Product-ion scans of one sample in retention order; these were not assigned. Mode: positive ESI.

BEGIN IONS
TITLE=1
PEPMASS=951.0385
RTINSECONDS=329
173.134 24
199.107 21
277.154 100
346.176 55
360.193 31
445.245 67
459.262 32
653.366 18
671.370 22
673.382 43
END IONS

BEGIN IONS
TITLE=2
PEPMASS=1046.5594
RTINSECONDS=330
96.044 35
140.033 25
171.117 44
173.131 100
199.112 39
201.127 20
217.122 21
227.106 35
245.116 28
312.160 34
END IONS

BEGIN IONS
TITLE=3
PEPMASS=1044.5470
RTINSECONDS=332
96.044 29
122.022 24
140.033 29
171.115 26
173.132 100
199.111 24
227.105 34
245.116 21
312.157 30
330.172 16
END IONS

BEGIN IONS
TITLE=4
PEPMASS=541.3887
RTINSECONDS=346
123.041 6
123.079 6
145.099 7
157.100 7
158.109 7
171.116 30
173.132 100
174.136 14
183.115 9
203.106 38
END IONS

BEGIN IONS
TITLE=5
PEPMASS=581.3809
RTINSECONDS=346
123.042 8
137.094 6
181.084 8
195.097 6
197.078 6
209.079 7
267.119 9
285.145 23
319.226 7
581.381 100
END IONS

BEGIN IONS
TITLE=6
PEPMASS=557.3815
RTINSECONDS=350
123.042 2
123.081 3
173.133 3
181.083 2
195.101 2
285.147 25
286.150 3
295.224 4
527.375 3
557.382 100
END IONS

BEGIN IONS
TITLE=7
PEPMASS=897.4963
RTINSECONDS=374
137.056 5
181.083 6
195.099 5
197.079 5
209.080 4
455.224 6
516.333 8
590.364 7
753.423 7
897.499 100
END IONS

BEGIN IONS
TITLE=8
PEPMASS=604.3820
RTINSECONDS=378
123.042 1
123.080 1
474.246 1
492.261 1
546.304 1
547.310 1
548.321 8
549.320 2
602.367 11
604.382 100
END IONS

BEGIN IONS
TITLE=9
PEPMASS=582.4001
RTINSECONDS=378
179.034 21
204.137 25
230.117 88
232.133 100
248.127 22
276.123 79
294.134 32
302.102 33
304.119 35
322.128 47
END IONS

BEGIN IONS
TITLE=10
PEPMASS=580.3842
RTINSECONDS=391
302.174 27
330.170 13
348.179 10
362.234 12
376.247 9
404.244 30
405.249 8
478.316 25
524.321 8
580.386 100
END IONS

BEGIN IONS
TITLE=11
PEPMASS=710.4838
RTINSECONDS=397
284.128 92
286.143 54
302.138 80
312.123 28
330.134 100
348.145 68
376.140 99
386.196 51
394.150 31
404.206 32
END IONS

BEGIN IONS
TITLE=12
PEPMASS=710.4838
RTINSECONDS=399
256.132 34
284.128 95
286.144 43
302.138 84
330.133 100
348.145 72
358.202 48
374.123 51
376.138 75
386.196 88
END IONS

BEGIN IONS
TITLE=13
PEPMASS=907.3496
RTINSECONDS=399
137.056 4
181.084 7
195.098 5
197.079 4
209.079 6
255.119 6
415.194 5
651.409 20
652.409 8
907.351 100
END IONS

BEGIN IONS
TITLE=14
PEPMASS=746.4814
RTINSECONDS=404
123.040 4
137.056 5
181.084 4
195.098 4
255.119 5
353.160 5
355.175 4
690.415 5
744.465 72
746.482 100
END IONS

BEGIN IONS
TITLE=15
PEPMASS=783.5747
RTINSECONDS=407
184.072 4
301.141 7
391.281 2
393.298 100
394.302 24
395.305 3
413.267 58
414.270 14
415.274 2
END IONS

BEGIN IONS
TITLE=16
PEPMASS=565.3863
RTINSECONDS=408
122.096 29
123.040 37
177.087 27
202.122 28
248.128 79
266.140 26
285.147 38
295.151 31
323.147 25
565.386 100
END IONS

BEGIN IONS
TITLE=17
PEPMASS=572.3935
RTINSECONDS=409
123.041 21
137.057 12
181.083 12
202.123 10
248.128 22
266.139 21
400.246 20
460.267 25
512.371 21
572.394 100
END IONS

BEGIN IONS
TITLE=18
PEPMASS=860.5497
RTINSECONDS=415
137.057 1
804.485 2
805.489 1
858.534 7
860.548 100
END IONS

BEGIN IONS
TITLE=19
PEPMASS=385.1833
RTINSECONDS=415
121.062 37
123.040 56
123.081 28
137.058 19
179.069 23
181.084 23
183.063 61
197.078 23
253.104 23
255.121 100
END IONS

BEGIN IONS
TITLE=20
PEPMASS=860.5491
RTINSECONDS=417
802.473 1
804.484 3
805.487 1
858.533 18
860.549 100
END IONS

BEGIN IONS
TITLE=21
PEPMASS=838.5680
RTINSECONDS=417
338.140 48
356.150 33
384.143 57
402.155 100
420.164 30
440.205 25
448.162 43
458.218 48
504.224 23
514.278 33
END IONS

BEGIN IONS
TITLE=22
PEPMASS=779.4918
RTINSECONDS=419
123.041 1
137.056 1
181.083 1
237.108 1
295.116 1
721.413 1
723.431 3
724.429 2
777.476 29
779.492 100
END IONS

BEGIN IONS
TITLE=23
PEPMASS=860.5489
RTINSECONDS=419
123.041 5
415.176 15
416.178 5
471.238 16
527.300 13
528.307 4
563.227 5
675.357 4
858.534 32
860.549 100
END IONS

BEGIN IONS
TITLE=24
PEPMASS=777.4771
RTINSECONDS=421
123.040 3
137.058 3
197.078 2
255.121 3
721.418 5
722.417 3
723.428 4
774.510 9
775.516 7
777.477 100
END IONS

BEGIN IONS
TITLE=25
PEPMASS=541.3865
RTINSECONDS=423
122.096 2
123.041 3
137.056 2
181.083 3
255.132 2
267.129 2
285.147 29
286.149 5
538.421 5
541.387 100
END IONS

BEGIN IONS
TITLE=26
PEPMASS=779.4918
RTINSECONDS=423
123.042 3
137.057 4
197.080 2
209.081 3
237.110 3
255.118 3
329.159 3
541.391 3
777.481 11
779.494 100
END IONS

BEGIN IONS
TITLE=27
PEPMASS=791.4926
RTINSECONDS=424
123.042 1
184.071 1
209.077 1
255.121 1
385.181 1
661.358 1
735.430 4
736.433 1
737.435 1
791.492 100
END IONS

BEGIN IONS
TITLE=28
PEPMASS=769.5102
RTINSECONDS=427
287.091 36
315.085 73
333.098 100
343.155 32
351.108 58
361.093 31
371.151 33
379.103 69
389.161 70
445.222 60
END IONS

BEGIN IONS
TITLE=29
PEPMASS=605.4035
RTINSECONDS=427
123.040 26
181.084 15
209.079 16
225.076 42
255.120 13
329.157 17
545.380 17
602.439 31
603.446 28
605.406 100
END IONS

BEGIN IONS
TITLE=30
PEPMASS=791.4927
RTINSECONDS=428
123.041 2
197.077 1
209.077 1
255.120 1
661.357 1
735.427 4
736.437 2
788.531 2
789.527 1
791.493 100
END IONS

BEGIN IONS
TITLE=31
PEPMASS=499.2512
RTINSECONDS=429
123.042 100
137.058 44
181.084 66
183.062 31
195.099 49
209.077 31
223.095 36
237.108 50
253.106 50
255.122 40
END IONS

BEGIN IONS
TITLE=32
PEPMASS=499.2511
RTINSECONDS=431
123.042 100
137.056 63
179.066 40
181.049 70
181.083 96
195.099 60
209.080 48
237.110 90
255.120 79
267.118 53
END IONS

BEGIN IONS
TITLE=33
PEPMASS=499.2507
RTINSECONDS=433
121.062 35
122.096 38
123.040 99
181.049 54
181.084 100
193.083 40
195.098 40
223.093 40
237.110 55
255.120 43
END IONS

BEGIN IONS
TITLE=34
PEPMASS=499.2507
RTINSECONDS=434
122.097 29
123.041 100
181.082 49
183.063 28
195.098 42
197.077 41
235.130 29
253.142 30
255.119 29
499.253 31
END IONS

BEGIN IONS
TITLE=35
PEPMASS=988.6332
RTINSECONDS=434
123.040 1
137.058 1
181.083 1
197.079 1
253.103 1
295.155 1
932.562 2
986.527 1
986.617 10
988.633 100
END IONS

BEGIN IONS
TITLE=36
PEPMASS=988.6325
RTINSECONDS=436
123.040 1
137.055 1
181.082 1
209.078 1
223.091 1
932.566 1
933.574 1
986.616 14
988.632 100
END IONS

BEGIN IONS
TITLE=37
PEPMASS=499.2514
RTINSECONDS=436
122.096 38
123.041 100
179.105 41
181.083 49
195.101 47
197.077 39
223.094 31
237.109 42
253.104 31
267.120 31
END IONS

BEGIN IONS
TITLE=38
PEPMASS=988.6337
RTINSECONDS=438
123.041 3
137.057 6
181.085 4
209.078 2
223.091 2
255.118 3
267.118 3
325.160 2
986.620 51
988.633 100
END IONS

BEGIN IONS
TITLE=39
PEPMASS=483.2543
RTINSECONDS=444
121.062 22
122.097 100
123.040 42
179.106 26
181.084 32
193.082 22
209.079 23
223.093 23
237.110 37
295.151 23
END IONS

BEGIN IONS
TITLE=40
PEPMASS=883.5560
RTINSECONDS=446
137.057 1
181.084 1
197.077 1
255.117 1
311.145 1
385.174 1
827.495 2
828.492 1
881.534 1
883.555 100
END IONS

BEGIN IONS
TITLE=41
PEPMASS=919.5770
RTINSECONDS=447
123.042 1
137.055 1
181.084 1
255.118 1
266.147 1
863.515 2
864.514 1
916.610 1
917.454 1
919.575 100
END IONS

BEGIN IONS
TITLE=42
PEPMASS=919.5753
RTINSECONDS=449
123.041 1
181.081 1
195.101 1
209.080 1
407.239 1
863.514 3
864.515 1
916.614 2
917.602 1
919.575 100
END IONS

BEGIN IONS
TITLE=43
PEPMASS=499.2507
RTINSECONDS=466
123.042 100
137.058 49
181.083 81
193.084 54
195.099 60
223.095 69
237.112 61
251.125 51
253.104 54
255.120 85
END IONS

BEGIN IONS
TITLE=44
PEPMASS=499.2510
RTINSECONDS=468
122.095 33
123.041 100
137.056 47
163.074 33
181.083 70
195.099 45
197.077 30
237.110 51
251.127 39
255.122 42
END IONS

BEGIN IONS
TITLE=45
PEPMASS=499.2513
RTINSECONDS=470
122.096 33
123.041 100
137.056 38
181.082 64
197.078 37
223.095 42
237.110 61
251.125 39
255.120 44
295.155 39
END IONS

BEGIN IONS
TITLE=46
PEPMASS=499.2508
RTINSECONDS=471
122.096 43
123.040 100
137.056 64
181.082 99
195.099 60
209.077 42
223.096 43
237.108 45
255.120 69
499.256 51
END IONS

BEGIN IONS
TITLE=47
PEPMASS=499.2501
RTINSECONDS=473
122.096 43
123.041 99
137.057 52
181.082 100
193.084 43
195.100 50
237.110 68
253.104 47
255.121 58
295.150 53
END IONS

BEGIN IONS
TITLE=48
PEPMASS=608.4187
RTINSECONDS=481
122.096 4
123.042 6
181.083 4
209.078 4
237.112 5
255.124 4
307.148 4
605.421 10
606.427 6
608.419 100
END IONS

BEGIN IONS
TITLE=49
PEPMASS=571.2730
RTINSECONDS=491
122.097 45
123.040 100
181.082 48
183.062 50
197.078 56
209.077 67
237.110 61
255.121 84
313.159 76
329.158 65
END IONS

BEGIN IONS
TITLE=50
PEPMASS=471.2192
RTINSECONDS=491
123.041 66
181.083 75
193.085 50
197.076 64
209.080 100
223.094 57
237.109 48
255.122 64
267.122 91
281.135 41
END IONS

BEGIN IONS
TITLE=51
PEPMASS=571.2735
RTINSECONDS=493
122.095 62
123.040 87
137.057 89
181.083 100
195.099 62
197.078 79
209.079 78
251.126 63
313.162 61
329.158 77
END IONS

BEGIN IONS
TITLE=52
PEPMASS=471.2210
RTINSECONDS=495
123.042 100
137.056 44
181.082 52
197.078 38
209.076 59
221.115 38
223.094 32
237.110 46
267.122 29
281.137 30
END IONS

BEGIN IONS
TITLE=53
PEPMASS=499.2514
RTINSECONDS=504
123.041 100
179.068 49
181.083 87
193.081 42
195.098 97
197.078 47
209.079 43
237.110 54
255.120 86
295.150 52
END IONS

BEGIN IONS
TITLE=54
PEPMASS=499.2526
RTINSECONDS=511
123.042 100
137.058 33
181.082 70
195.100 45
209.081 32
237.108 40
251.124 37
255.121 47
295.156 40
497.272 34
END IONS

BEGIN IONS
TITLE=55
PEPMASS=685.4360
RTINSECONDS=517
685.436 100
END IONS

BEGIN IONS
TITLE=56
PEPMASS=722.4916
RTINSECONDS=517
495.266 22
496.268 7
551.329 26
552.333 10
607.391 22
608.396 10
663.455 14
664.458 7
685.436 100
686.439 22
END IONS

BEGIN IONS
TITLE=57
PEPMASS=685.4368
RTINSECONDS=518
685.437 100
END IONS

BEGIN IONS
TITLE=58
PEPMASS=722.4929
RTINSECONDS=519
495.268 12
496.270 5
551.330 14
552.331 6
607.392 13
608.395 5
663.455 8
664.460 4
685.437 100
686.439 23
END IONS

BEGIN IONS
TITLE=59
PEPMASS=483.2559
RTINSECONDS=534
122.095 100
123.041 80
137.058 52
181.083 59
195.100 51
209.079 46
237.112 66
251.125 41
253.139 38
295.151 41
END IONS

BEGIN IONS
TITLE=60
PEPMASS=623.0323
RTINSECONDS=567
393.971 12
413.974 9
415.971 8
455.989 10
475.994 12
477.990 29
540.007 65
541.008 8
558.015 19
623.033 100
END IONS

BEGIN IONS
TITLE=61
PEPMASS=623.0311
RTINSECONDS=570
393.969 16
413.976 11
415.973 9
455.987 15
475.995 16
477.988 25
540.007 88
541.004 9
558.018 22
623.034 100
END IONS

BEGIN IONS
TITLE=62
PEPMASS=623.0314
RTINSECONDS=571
289.941 7
393.969 12
415.975 11
455.988 13
475.995 14
477.990 32
540.005 70
541.007 7
558.017 25
623.032 100
END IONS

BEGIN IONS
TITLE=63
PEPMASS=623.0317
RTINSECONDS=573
331.955 8
393.969 17
413.976 9
415.970 10
455.984 14
475.994 20
477.990 30
540.005 72
558.016 26
623.032 100
END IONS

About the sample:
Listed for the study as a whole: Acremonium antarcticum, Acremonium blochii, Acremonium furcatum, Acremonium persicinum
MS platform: impact HD
Preparation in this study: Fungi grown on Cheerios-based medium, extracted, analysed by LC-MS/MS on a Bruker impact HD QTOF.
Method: LC-MS/MS, Bruker impact HD
Medium: Cheerios-based medium
Study: Metabolomic fungi samples grown on a Cheerios-based medium
